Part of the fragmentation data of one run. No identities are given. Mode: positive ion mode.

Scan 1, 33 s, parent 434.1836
434.1892 <100%>; 432.2248 <5%>; 432.1327 <3%>; 420.8625 <4%>; 416.1691 <7%>; 373.0279 <5%>; 361.0454 <7%>; 347.1498 <4%>
314.0166 <4%>; 305.1106 <4%>; 268.1156 <3%>; 260.9599 <3%>; 260.1382 <4%>; 240.1644 <4%>; 231.0627 <5%>; 222.1470 <4%>
219.0635 <4%>; 217.0753 <4%>; 206.0979 <4%>; 202.0756 <5%>; 201.0681 <5%>; 198.1613 <4%>; 183.1093 <4%>; 169.0980 <9%>
156.1536 <4%>; 146.0302 <4%>; 145.1565 <3%>; 135.9830 <4%>

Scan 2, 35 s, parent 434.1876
434.1891 <100%>; 404.9414 <4%>; 397.1540 <6%>; 392.1872 <5%>; 335.9836 <4%>; 335.2528 <5%>; 323.1596 <4%>; 321.1007 <4%>
305.1190 <4%>; 300.1623 <4%>; 289.1660 <4%>; 274.2397 <4%>; 272.1427 <4%>; 266.1043 <4%>; 254.1185 <4%>; 220.1181 <5%>
207.0173 <4%>; 202.0692 <4%>; 201.0772 <7%>; 188.7992 <4%>; 184.1444 <4%>; 179.0982 <6%>; 178.0298 <4%>; 169.0948 <13%>
153.1057 <4%>; 140.0724 <5%>; 127.0882 <7%>; 110.1038 <5%>

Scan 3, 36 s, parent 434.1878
434.1886 <100%>; 416.1855 <6%>; 392.1798 <7%>; 363.0596 <4%>; 323.1555 <6%>; 295.1638 <4%>; 272.1272 <4%>; 260.1313 <4%>
246.1351 <5%>; 241.1083 <4%>; 240.1767 <5%>; 235.0546 <6%>; 232.1097 <4%>; 223.0343 <3%>; 215.0801 <5%>; 202.0602 <4%>
201.0667 <14%>; 186.0926 <4%>; 174.0791 <4%>; 173.0396 <5%>; 169.0965 <10%>; 146.0609 <4%>; 143.9546 <5%>; 142.9528 <6%>
129.1349 <5%>; 127.0878 <12%>; 112.1129 <5%>; 97.0955 <4%>

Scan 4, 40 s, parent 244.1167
244.1171 <100%>; 242.0892 <9%>; 228.7921 <12%>; 228.1399 <7%>; 226.1243 <9%>; 225.8878 <10%>; 225.0891 <8%>; 221.0329 <9%>
193.0535 <10%>; 179.0715 <5%>; 171.1142 <6%>; 166.0860 <38%>; 166.0604 <8%>; 158.0924 <8%>; 147.0901 <7%>; 146.9951 <7%>
142.0231 <9%>; 125.0225 <12%>; 120.0786 <19%>; 109.0922 <9%>; 109.0457 <9%>

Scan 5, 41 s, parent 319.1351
319.1339 <100%>; 317.1607 <10%>; 317.0779 <7%>; 311.9674 <12%>; 310.9574 <7%>; 303.2445 <12%>; 302.0967 <10%>; 301.1268 <8%>
295.9707 <10%>; 272.1245 <14%>; 272.0891 <9%>; 265.0674 <8%>; 247.1222 <7%>; 246.1379 <6%>; 236.8425 <10%>; 222.1416 <8%>
210.1424 <6%>; 202.9161 <6%>; 182.0827 <8%>; 169.0655 <10%>; 160.0806 <8%>; 125.0129 <9%>; 123.0423 <17%>; 121.0270 <9%>
110.0590 <7%>; 89.0603 <10%>

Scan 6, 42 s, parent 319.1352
319.1372 <100%>; 296.0502 <9%>; 289.0800 <11%>; 289.0008 <12%>; 272.1592 <5%>; 270.0880 <10%>; 266.9863 <7%>; 262.0263 <11%>
255.0360 <12%>; 254.0795 <10%>; 253.0606 <14%>; 251.9351 <5%>; 235.0412 <10%>; 229.0135 <9%>; 228.2301 <10%>; 218.9702 <7%>
213.1593 <14%>; 173.1228 <10%>; 121.0286 <6%>; 109.1047 <9%>; 81.0691 <9%>

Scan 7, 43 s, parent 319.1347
319.1339 <100%>; 317.1531 <7%>; 307.0423 <5%>; 300.0771 <8%>; 284.0914 <10%>; 274.0430 <8%>; 271.1265 <5%>; 242.0741 <9%>
238.0923 <6%>; 236.9909 <5%>; 231.0595 <8%>; 229.1034 <9%>; 221.0735 <8%>; 205.0372 <8%>; 203.0836 <11%>; 198.0894 <8%>
189.0461 <5%>; 181.1655 <11%>; 181.0368 <10%>; 172.1115 <9%>; 160.0261 <7%>; 152.0311 <6%>; 138.0319 <9%>; 135.0834 <8%>
126.0571 <8%>

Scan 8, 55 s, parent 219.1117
219.1098 <89%>; 217.1071 <100%>; 217.0695 <10%>; 216.2438 <6%>; 207.0579 <10%>; 202.1013 <19%>; 201.0768 <5%>; 191.0808 <14%>
176.9354 <8%>; 174.0971 <8%>; 173.1430 <8%>; 170.0409 <7%>; 164.0697 <7%>; 151.0253 <9%>; 142.0879 <7%>; 140.0671 <9%>
116.0324 <26%>; 115.0591 <8%>; 113.0612 <6%>; 111.0455 <6%>; 98.0260 <22%>; 90.0542 <19%>; 85.0611 <10%>

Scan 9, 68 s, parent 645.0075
645.0131 <100%>; 643.2435 <25%>; 642.0776 <18%>; 629.1407 <30%>; 625.0078 <20%>; 607.9290 <18%>; 607.1705 <30%>; 597.0781 <24%>
595.3528 <30%>; 579.8798 <47%>; 575.8249 <28%>; 486.3240 <36%>; 473.9694 <39%>; 446.5439 <33%>; 363.0117 <28%>; 361.0888 <20%>
337.1650 <47%>; 263.0935 <18%>

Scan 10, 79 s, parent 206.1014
195.0725 <2%>; 189.0766 <16%>; 189.0535 <4%>; 188.0707 <100%>; 170.0592 <6%>; 160.0944 <10%>; 147.0566 <3%>; 146.0612 <36%>
145.0863 <3%>; 144.0802 <2%>; 143.0760 <3%>; 132.0839 <3%>; 128.0495 <3%>; 119.0683 <3%>; 91.0485 <2%>

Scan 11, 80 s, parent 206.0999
204.1434 <3%>; 199.9919 <2%>; 190.0545 <4%>; 189.0685 <6%>; 188.0709 <100%>; 181.9517 <4%>; 179.0145 <2%>; 173.0961 <3%>
171.0724 <2%>; 170.0543 <3%>; 160.0919 <2%>; 159.0926 <4%>; 158.9785 <3%>; 148.0704 <5%>; 147.0629 <2%>; 146.0617 <37%>
144.0825 <29%>; 132.0801 <2%>; 130.0669 <3%>; 123.1187 <4%>; 118.0661 <14%>; 117.0579 <6%>; 115.0575 <2%>; 91.0561 <3%>

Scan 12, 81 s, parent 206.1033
196.9087 <3%>; 189.0710 <8%>; 188.1942 <3%>; 188.0709 <100%>; 172.0729 <2%>; 170.0596 <8%>; 159.0907 <11%>; 150.1409 <3%>
149.0102 <2%>; 146.0587 <40%>; 144.0825 <16%>; 143.0750 <8%>; 142.0656 <3%>; 133.0789 <3%>; 133.0350 <5%>; 132.0788 <3%>
128.9897 <5%>; 118.0669 <11%>; 115.0558 <4%>; 84.9618 <4%>

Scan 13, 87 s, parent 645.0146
615.7914 <56%>; 598.7665 <59%>; 596.8807 <49%>; 580.0427 <69%>; 557.2180 <79%>; 556.6110 <54%>; 541.0758 <41%>; 533.1476 <100%>
493.4543 <67%>; 474.9207 <79%>; 451.2438 <59%>; 445.8157 <64%>; 439.9731 <44%>; 369.0553 <67%>; 352.8800 <41%>; 347.3902 <77%>
310.8749 <95%>; 295.8439 <51%>; 259.0868 <49%>; 236.0097 <67%>

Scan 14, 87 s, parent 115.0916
108.9597 <77%>; 93.0356 <93%>; 92.9481 <100%>; 79.0520 <73%>

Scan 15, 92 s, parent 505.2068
505.2081 <100%>; 502.2354 <8%>; 502.1085 <7%>; 488.3239 <7%>; 463.9738 <8%>; 457.8217 <8%>; 408.0274 <9%>; 388.1303 <7%>
363.9974 <8%>; 316.0606 <8%>; 301.0639 <7%>; 292.1036 <7%>; 291.0868 <10%>; 290.0928 <63%>; 273.0717 <7%>; 272.0756 <12%>
269.1335 <7%>; 256.1201 <14%>; 248.9479 <8%>; 247.1666 <8%>; 242.0669 <10%>; 235.0311 <6%>; 234.9959 <9%>; 232.0822 <15%>
216.0798 <7%>; 180.1080 <8%>; 160.0276 <24%>; 142.0169 <17%>

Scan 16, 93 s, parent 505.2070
505.2073 <100%>; 459.9930 <7%>; 457.1833 <9%>; 428.9207 <7%>; 392.0537 <9%>; 311.9649 <5%>; 308.1013 <27%>; 291.0944 <7%>
290.0916 <69%>; 289.0785 <8%>; 278.0901 <5%>; 276.0715 <7%>; 273.0872 <9%>; 272.0764 <17%>; 269.1102 <5%>; 261.0818 <6%>
256.1185 <12%>; 242.0713 <8%>; 225.0560 <4%>; 203.0897 <5%>; 198.1142 <7%>; 189.0248 <5%>; 178.0286 <9%>; 170.0136 <9%>
160.0292 <14%>; 142.0169 <17%>; 115.0416 <6%>; 112.0404 <7%>

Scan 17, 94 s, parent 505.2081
505.2091 <100%>; 503.1351 <4%>; 502.0966 <4%>; 487.2099 <7%>; 457.1961 <8%>; 439.0799 <5%>; 386.2935 <4%>; 310.1034 <4%>
309.1023 <5%>; 308.0944 <9%>; 305.0133 <6%>; 291.0929 <7%>; 290.0919 <67%>; 273.0930 <4%>; 272.0855 <14%>; 243.0765 <5%>
232.0951 <4%>; 229.1556 <4%>; 224.0617 <5%>; 188.0259 <5%>; 178.0312 <6%>; 170.0175 <7%>; 161.0352 <4%>; 142.0161 <16%>
140.0643 <4%>; 131.0767 <4%>; 125.0674 <4%>; 104.0708 <5%>

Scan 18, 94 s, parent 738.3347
736.2253 <3%>; 736.0283 <4%>; 609.6553 <4%>; 606.9579 <4%>; 558.5305 <4%>; 539.0255 <4%>; 533.2165 <4%>; 524.1834 <3%>
506.2086 <31%>; 505.2018 <100%>; 487.0999 <4%>; 469.1266 <4%>; 435.0629 <3%>; 418.0668 <3%>; 410.0875 <5%>; 357.1398 <7%>
357.0551 <4%>; 315.0275 <4%>; 295.0568 <3%>; 292.0879 <6%>; 291.0970 <9%>; 290.0936 <42%>; 290.0564 <4%>; 273.0863 <4%>
272.0757 <8%>; 256.1149 <4%>; 234.0878 <3%>; 232.0878 <4%>

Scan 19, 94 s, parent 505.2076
505.2053 <100%>; 474.1213 <3%>; 460.0272 <3%>; 457.1831 <8%>; 405.9862 <3%>; 315.9412 <3%>; 308.1000 <3%>; 291.8442 <2%>
290.0902 <37%>; 289.9708 <3%>; 273.0905 <3%>; 272.9011 <3%>; 272.7806 <3%>; 272.0831 <12%>; 270.1363 <3%>; 269.1399 <4%>
256.1088 <3%>; 254.0803 <3%>; 234.1318 <3%>; 233.0911 <6%>; 232.0836 <3%>; 224.0595 <6%>; 214.0861 <3%>; 188.0281 <3%>
170.0102 <2%>; 161.9124 <3%>; 160.0304 <7%>; 142.0146 <5%>

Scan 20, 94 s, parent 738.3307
646.1750 <5%>; 622.0262 <4%>; 619.5973 <5%>; 550.1746 <5%>; 545.5612 <4%>; 543.0612 <4%>; 528.1400 <5%>; 523.4827 <4%>
507.2138 <11%>; 507.0325 <3%>; 506.2104 <38%>; 506.1313 <6%>; 505.2049 <100%>; 491.2149 <4%>; 488.0904 <4%>; 484.0950 <3%>
460.1676 <5%>; 457.1824 <3%>; 431.2623 <4%>; 308.0976 <20%>; 290.0901 <45%>; 278.0943 <6%>; 272.0837 <8%>; 256.1130 <8%>
242.0734 <5%>; 232.0880 <4%>; 172.0279 <4%>; 142.0172 <3%>

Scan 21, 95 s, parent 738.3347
678.5932 <2%>; 607.2303 <2%>; 552.9846 <3%>; 509.3757 <2%>; 509.2046 <3%>; 507.2183 <3%>; 506.2084 <28%>; 505.2083 <100%>
505.0811 <3%>; 504.1620 <3%>; 487.2061 <4%>; 367.1266 <2%>; 357.1076 <2%>; 308.1014 <5%>; 304.6764 <2%>; 300.0767 <2%>
291.0956 <5%>; 290.0910 <41%>; 288.0711 <2%>; 273.0808 <2%>; 272.0810 <5%>; 257.1182 <4%>; 232.0800 <2%>; 214.0771 <2%>
175.0443 <2%>; 160.0197 <2%>; 157.0839 <3%>

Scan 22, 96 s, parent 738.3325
507.2190 <6%>; 506.2105 <40%>; 505.2077 <100%>; 441.0850 <2%>; 409.0074 <2%>; 375.1416 <4%>; 331.9615 <2%>; 308.0988 <8%>
291.0918 <7%>; 290.0916 <29%>; 278.1048 <3%>; 273.0866 <3%>; 272.0801 <6%>; 242.0672 <5%>; 232.0838 <2%>

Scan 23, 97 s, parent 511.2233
511.2161 <7%>; 509.2042 <15%>; 508.2060 <5%>; 504.6077 <5%>; 492.2229 <5%>; 491.2184 <25%>; 491.1625 <5%>; 478.1258 <5%>
449.9704 <7%>; 431.5191 <6%>; 416.0099 <5%>; 410.1206 <5%>; 350.1103 <5%>; 324.1249 <7%>; 319.0055 <6%>; 294.0830 <8%>
290.0904 <13%>; 280.1186 <8%>; 279.0960 <20%>; 278.0977 <100%>; 277.1170 <6%>; 275.1591 <8%>; 255.0858 <5%>; 234.1341 <7%>
225.0602 <9%>; 220.0411 <5%>; 214.9077 <6%>; 169.9692 <6%>

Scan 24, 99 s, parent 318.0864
309.0945 <7%>; 308.0917 <6%>; 291.1016 <7%>; 291.0552 <8%>; 290.0905 <100%>; 281.1440 <8%>; 279.7404 <7%>; 274.1228 <6%>
272.0832 <14%>; 271.9718 <7%>; 260.0793 <6%>; 257.1515 <7%>; 256.1161 <9%>; 242.0618 <6%>; 232.0908 <8%>; 226.0816 <5%>
226.0625 <7%>; 222.2141 <11%>; 221.0716 <8%>; 215.0203 <5%>; 198.0097 <5%>; 184.0487 <8%>; 178.0422 <9%>; 173.1247 <5%>
171.0999 <7%>; 160.0305 <12%>; 142.0178 <26%>; 124.0111 <6%>

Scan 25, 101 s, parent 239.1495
239.1512 <77%>; 221.1311 <3%>; 214.9255 <2%>; 209.9521 <4%>; 195.1111 <4%>; 182.9531 <3%>; 178.1204 <4%>; 177.1160 <10%>
177.0616 <3%>; 171.0353 <3%>; 171.0134 <4%>; 170.9096 <2%>; 162.0567 <3%>; 161.0488 <3%>; 155.9805 <3%>; 151.0973 <23%>
142.9527 <3%>; 134.0886 <15%>; 133.0872 <100%>; 132.0471 <3%>; 125.0786 <2%>; 107.0722 <3%>; 89.0592 <76%>

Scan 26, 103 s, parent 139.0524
139.0528 <100%>; 126.9652 <4%>; 126.0436 <52%>; 124.9926 <8%>; 119.0018 <5%>; 117.0401 <8%>; 113.0367 <15%>; 80.9435 <4%>
79.0219 <8%>

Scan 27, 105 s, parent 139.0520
139.0531 <100%>; 137.0143 <12%>; 135.0465 <10%>; 129.9780 <5%>; 126.9635 <10%>; 126.0454 <17%>; 123.0435 <9%>; 113.0354 <13%>
100.0279 <7%>; 95.0143 <7%>; 79.0213 <16%>

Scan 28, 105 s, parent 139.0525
139.0519 <100%>; 137.0126 <4%>; 135.0506 <7%>; 133.0132 <4%>; 128.0296 <3%>; 126.0450 <46%>; 121.0475 <4%>; 120.0426 <5%>
119.0021 <9%>; 117.0439 <5%>; 114.9695 <5%>; 113.0375 <15%>; 104.0334 <7%>; 91.0191 <5%>

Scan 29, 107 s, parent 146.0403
146.0423 <100%>; 142.0413 <25%>; 139.0504 <31%>; 135.0501 <52%>; 133.0328 <72%>; 133.0099 <22%>; 124.0303 <33%>; 118.9989 <19%>
116.9685 <42%>; 114.9712 <16%>; 78.9975 <15%>

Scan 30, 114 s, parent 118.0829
115.0238 <86%>; 94.9437 <39%>; 91.0615 <100%>

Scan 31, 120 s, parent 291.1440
291.1404 <100%>; 289.1593 <8%>; 289.1183 <5%>; 279.2203 <12%>; 279.0767 <13%>; 271.0533 <10%>; 264.1048 <7%>; 263.0752 <5%>
260.1238 <12%>; 246.1521 <6%>; 238.9266 <6%>; 234.0949 <11%>; 229.0502 <6%>; 197.0367 <6%>; 190.2306 <5%>; 179.1026 <7%>
177.0087 <5%>; 137.0068 <10%>; 116.0737 <8%>; 111.0470 <8%>

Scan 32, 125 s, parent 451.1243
451.1190 <100%>; 449.2195 <11%>; 449.1688 <8%>; 448.1776 <10%>; 448.1310 <11%>; 447.1909 <8%>; 432.1236 <9%>; 417.0533 <9%>
405.1880 <9%>; 401.0428 <15%>; 371.1682 <10%>; 350.8587 <10%>; 317.1155 <11%>; 312.1262 <8%>; 310.9539 <9%>; 308.0924 <11%>
271.0938 <7%>; 260.0220 <9%>; 246.9821 <8%>; 239.1523 <12%>; 217.0892 <9%>; 213.1112 <8%>; 209.9925 <8%>; 195.1003 <11%>
190.0879 <11%>; 185.0813 <9%>; 156.1000 <7%>; 115.0743 <8%>

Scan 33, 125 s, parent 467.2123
465.1334 <100%>; 465.0526 <10%>; 465.0052 <7%>; 451.2757 <7%>; 422.1171 <9%>; 417.2030 <11%>; 406.1394 <7%>; 381.1890 <7%>
375.1183 <10%>; 345.1682 <6%>; 337.2086 <8%>; 337.0381 <7%>; 329.2224 <7%>; 329.0500 <8%>; 328.9819 <7%>; 315.0494 <9%>
306.0984 <7%>; 260.0863 <7%>; 248.1335 <7%>; 243.1208 <6%>; 232.9401 <7%>; 192.0634 <8%>; 179.1179 <9%>; 176.0600 <9%>
165.1015 <10%>; 162.1545 <10%>; 143.0680 <6%>; 124.0418 <7%>

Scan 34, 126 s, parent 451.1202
451.1228 <100%>; 434.1950 <4%>; 431.1685 <5%>; 413.0433 <4%>; 388.6530 <6%>; 372.1695 <4%>; 371.1630 <10%>; 339.0515 <4%>
335.0448 <6%>; 333.1898 <6%>; 320.1445 <4%>; 290.1468 <5%>; 286.9982 <5%>; 285.0956 <5%>; 284.0797 <4%>; 282.1662 <5%>
272.2039 <4%>; 248.0936 <8%>; 223.0656 <5%>; 214.0846 <4%>; 195.0825 <4%>; 181.0590 <4%>; 177.0511 <5%>; 165.0884 <4%>
155.0635 <5%>; 153.1033 <4%>; 132.0632 <6%>; 81.0307 <4%>

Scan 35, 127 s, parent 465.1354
465.1419 <100%>; 462.2041 <7%>; 457.0174 <5%>; 383.2609 <5%>; 371.1808 <7%>; 370.0376 <7%>; 328.0218 <5%>; 313.1292 <6%>
298.9273 <5%>; 283.1083 <8%>; 269.0482 <6%>; 267.1731 <5%>; 264.9657 <5%>; 262.1391 <5%>; 255.0739 <6%>; 255.0362 <5%>
252.1182 <5%>; 250.9407 <6%>; 243.1107 <7%>; 240.9942 <6%>; 238.1914 <6%>; 221.0994 <6%>; 192.0872 <6%>; 186.0902 <6%>
165.0769 <6%>; 165.0550 <9%>; 153.9365 <6%>; 149.1313 <4%>

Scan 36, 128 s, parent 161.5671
148.1566 <5%>; 148.0578 <67%>; 145.0192 <12%>; 143.8284 <10%>; 139.0520 <72%>; 137.0119 <7%>; 135.0471 <17%>; 131.0365 <8%>
126.0443 <100%>; 118.9986 <7%>; 114.9632 <8%>; 113.0343 <9%>; 100.9884 <15%>; 100.9613 <5%>; 91.0221 <8%>; 84.9597 <20%>

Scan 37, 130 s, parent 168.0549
168.0550 <100%>; 163.0253 <2%>; 155.0469 <7%>; 151.9949 <4%>; 148.0594 <13%>; 146.0398 <3%>; 143.9976 <5%>; 140.0529 <3%>
139.0521 <34%>; 133.0145 <3%>; 132.9822 <3%>; 126.0485 <4%>; 125.9864 <5%>; 122.0430 <3%>; 118.0579 <3%>; 117.0391 <2%>
114.9695 <2%>; 113.0370 <3%>; 102.9687 <7%>; 95.0491 <3%>; 84.9613 <2%>

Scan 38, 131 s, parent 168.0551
168.0545 <100%>; 155.0459 <6%>; 151.0946 <7%>; 148.0575 <18%>; 144.9626 <4%>; 139.9830 <4%>; 139.0527 <20%>; 137.0103 <3%>
135.9669 <5%>; 131.9782 <5%>; 126.0427 <6%>; 125.9856 <3%>; 125.0673 <3%>; 123.0935 <4%>; 120.9805 <5%>; 117.0417 <6%>
116.9629 <4%>; 80.0492 <4%>

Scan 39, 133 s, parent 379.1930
379.1961 <100%>; 377.1299 <11%>; 363.1797 <7%>; 363.0992 <8%>; 335.1701 <6%>; 335.1069 <7%>; 331.1050 <9%>; 327.1513 <7%>
304.1855 <6%>; 303.0024 <9%>; 286.0850 <6%>; 281.1346 <7%>; 271.0784 <7%>; 261.1299 <6%>; 251.0797 <14%>; 241.1137 <6%>
240.0719 <6%>; 238.9780 <9%>; 218.9859 <8%>; 216.0954 <7%>; 216.0582 <6%>; 189.0742 <6%>; 142.0205 <9%>; 123.0522 <10%>
118.9793 <6%>; 118.0631 <7%>; 100.0515 <7%>; 97.0624 <7%>

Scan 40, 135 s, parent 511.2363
511.2310 <100%>; 509.1670 <77%>; 509.1224 <6%>; 508.5457 <5%>; 508.2278 <8%>; 503.6911 <6%>; 464.5317 <7%>; 452.7957 <9%>
444.1151 <6%>; 419.4963 <6%>; 394.1679 <5%>; 375.1826 <6%>; 356.2150 <6%>; 354.1399 <6%>; 349.1790 <9%>; 297.1103 <6%>
268.9794 <7%>; 250.1124 <7%>; 238.1113 <5%>; 225.0583 <5%>; 220.7757 <7%>; 218.0838 <6%>; 201.1118 <6%>; 196.1419 <8%>
178.1077 <6%>; 172.9979 <6%>; 120.9722 <6%>; 116.0405 <5%>

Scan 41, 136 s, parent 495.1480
495.1508 <100%>; 493.1441 <5%>; 492.2067 <3%>; 476.2066 <4%>; 467.4536 <5%>; 462.0713 <3%>; 452.2260 <4%>; 449.0118 <5%>
408.1864 <6%>; 407.1029 <5%>; 393.6848 <3%>; 379.1901 <5%>; 376.1914 <5%>; 375.1965 <10%>; 331.1459 <5%>; 277.1126 <4%>
268.0827 <4%>; 220.1007 <4%>; 211.1057 <4%>; 196.1435 <4%>; 185.1285 <5%>; 184.0992 <5%>; 180.0969 <12%>; 176.1134 <5%>
157.0536 <4%>; 147.0748 <4%>; 133.0959 <4%>; 98.0948 <3%>

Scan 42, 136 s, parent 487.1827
487.1820 <62%>; 472.2047 <10%>; 452.1614 <13%>; 440.1530 <8%>; 425.1779 <13%>; 424.1320 <13%>; 410.1847 <16%>; 409.1805 <11%>
407.1786 <11%>; 394.2094 <24%>; 393.2096 <100%>; 391.0711 <13%>; 390.3885 <10%>; 381.1021 <10%>; 330.1386 <16%>; 317.1292 <9%>
304.1730 <12%>; 298.1380 <8%>; 280.1425 <8%>; 251.0845 <17%>; 247.0769 <9%>; 211.1461 <9%>; 197.0568 <8%>; 196.1053 <10%>
194.0840 <11%>; 185.0834 <8%>; 148.0733 <10%>; 102.0552 <8%>

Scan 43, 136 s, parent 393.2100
393.2101 <100%>; 391.4351 <6%>; 391.1406 <4%>; 376.2044 <5%>; 376.1119 <9%>; 370.1587 <5%>; 349.3697 <5%>; 330.1577 <4%>
327.1379 <5%>; 322.1527 <4%>; 321.0164 <8%>; 315.0781 <7%>; 314.1507 <9%>; 267.1720 <5%>; 263.0293 <6%>; 252.1621 <4%>
235.0937 <5%>; 232.1277 <5%>; 229.1582 <8%>; 208.1439 <6%>; 176.0754 <4%>; 175.0699 <7%>; 156.1869 <5%>; 139.0871 <5%>
122.0972 <5%>; 111.0435 <12%>; 88.0417 <7%>; 87.0442 <4%>

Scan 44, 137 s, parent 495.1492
495.1485 <100%>; 493.1757 <2%>; 492.1690 <4%>; 485.9084 <2%>; 450.1869 <1%>; 408.2563 <2%>; 397.6859 <2%>; 395.2404 <2%>
394.1251 <2%>; 385.1986 <2%>; 384.8632 <1%>; 375.1997 <12%>; 375.0505 <2%>; 365.0530 <2%>; 354.0985 <2%>; 351.0176 <2%>
338.9965 <1%>; 321.2318 <2%>; 316.8101 <2%>; 287.1503 <2%>; 274.1124 <3%>; 271.1084 <1%>; 215.1454 <2%>; 195.0589 <2%>
163.0874 <1%>; 142.9407 <3%>; 139.0193 <2%>; 138.9996 <2%>

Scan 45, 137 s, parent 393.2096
393.2098 <100%>; 390.7802 <9%>; 380.7089 <8%>; 379.0594 <9%>; 377.0984 <10%>; 347.1666 <9%>; 319.9939 <9%>; 311.0477 <10%>
292.1579 <8%>; 273.1547 <9%>; 263.0835 <19%>; 240.0715 <7%>; 236.1627 <7%>; 235.0853 <9%>; 232.1235 <9%>; 230.1225 <8%>
230.0789 <9%>; 226.7551 <9%>; 215.1385 <14%>; 214.1192 <8%>; 208.1030 <8%>; 208.0344 <10%>; 202.1076 <7%>; 139.1167 <8%>
137.0972 <9%>; 117.0571 <8%>; 109.0661 <7%>; 98.9729 <9%>

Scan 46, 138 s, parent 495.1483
495.1467 <100%>; 493.2100 <5%>; 493.1481 <6%>; 479.2169 <4%>; 476.2897 <4%>; 468.0472 <5%>; 453.0899 <4%>; 449.2982 <6%>
379.1751 <5%>; 377.9121 <4%>; 375.2029 <13%>; 364.1828 <4%>; 354.2170 <6%>; 336.1174 <6%>; 335.0142 <4%>; 333.0331 <5%>
327.1825 <4%>; 307.1427 <5%>; 253.1219 <4%>; 253.0675 <4%>; 199.1320 <4%>; 189.1683 <4%>; 183.0772 <7%>; 170.0888 <4%>
170.0704 <4%>; 161.0643 <5%>; 120.0702 <4%>; 102.9996 <5%>

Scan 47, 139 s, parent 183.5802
181.0394 <20%>; 163.0282 <15%>; 162.0644 <4%>; 161.0651 <100%>; 160.9974 <3%>; 155.9769 <2%>; 152.0626 <4%>; 151.0316 <3%>
149.0561 <4%>; 148.0578 <14%>; 146.0213 <2%>; 145.0184 <12%>; 143.0084 <3%>; 141.9473 <3%>; 141.0453 <3%>; 140.0569 <3%>
139.0523 <40%>; 135.0538 <2%>; 126.0451 <22%>; 122.0422 <3%>; 119.0001 <3%>; 113.9639 <3%>; 113.0351 <4%>; 100.9932 <5%>
96.9415 <5%>; 95.0845 <3%>

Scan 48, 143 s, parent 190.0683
190.0674 <100%>; 167.9804 <4%>; 162.0513 <6%>; 161.0688 <36%>; 155.0993 <4%>; 150.0930 <4%>; 148.0511 <4%>; 147.9312 <3%>
145.0560 <3%>; 144.0334 <9%>; 139.0531 <31%>; 126.0451 <17%>; 118.0649 <3%>; 95.0693 <3%>

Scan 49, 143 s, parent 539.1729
539.1743 <100%>; 526.2702 <7%>; 521.2859 <4%>; 519.2201 <5%>; 519.0040 <5%>; 514.6689 <4%>; 506.7976 <5%>; 506.6137 <4%>
493.1223 <6%>; 468.6517 <5%>; 467.0831 <4%>; 459.2243 <5%>; 439.2471 <4%>; 437.2346 <11%>; 423.2423 <4%>; 419.2251 <25%>
387.7639 <6%>; 373.1053 <5%>; 323.9624 <4%>; 311.1512 <4%>; 298.9437 <5%>; 286.0219 <5%>; 195.0972 <4%>; 189.1250 <5%>
188.0737 <7%>; 177.0469 <5%>; 89.0561 <4%>; 87.0436 <5%>

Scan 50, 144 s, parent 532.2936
532.2917 <15%>; 530.2328 <3%>; 487.1211 <3%>; 486.2871 <3%>; 470.2207 <4%>; 454.2403 <3%>; 453.2071 <3%>; 438.2428 <10%>
437.2368 <100%>; 437.1785 <3%>; 437.1502 <3%>; 433.2795 <3%>; 432.2805 <8%>; 379.8507 <3%>; 371.2329 <3%>; 362.1656 <4%>
357.0880 <3%>; 321.1385 <3%>; 319.0858 <3%>; 276.1507 <2%>; 265.1623 <3%>; 215.0572 <4%>; 211.0622 <3%>; 192.0869 <3%>
184.0619 <3%>; 168.0741 <3%>; 144.0689 <3%>; 115.8993 <3%>

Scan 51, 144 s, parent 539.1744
539.1764 <100%>; 524.2460 <4%>; 492.1996 <3%>; 439.2473 <4%>; 439.1088 <2%>; 438.2425 <3%>; 437.2394 <5%>; 420.2266 <3%>
419.2263 <12%>; 386.3362 <3%>; 377.1458 <7%>; 341.0168 <2%>; 332.0904 <2%>; 330.1190 <4%>; 328.1964 <3%>; 311.6981 <2%>
309.1070 <3%>; 291.1189 <2%>; 289.0814 <2%>; 283.1143 <3%>; 259.1455 <2%>; 239.0811 <3%>; 231.0233 <2%>; 191.0728 <3%>
167.1169 <2%>; 167.0806 <3%>; 156.0816 <2%>; 111.0806 <2%>

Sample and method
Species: Homo sapiens
Mass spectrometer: maXis impact HD
Material: stool (fecal swab)
Method: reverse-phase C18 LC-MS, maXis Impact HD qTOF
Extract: 90% ethanol-water
Data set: American Gut Phase 1 - Metabolomics
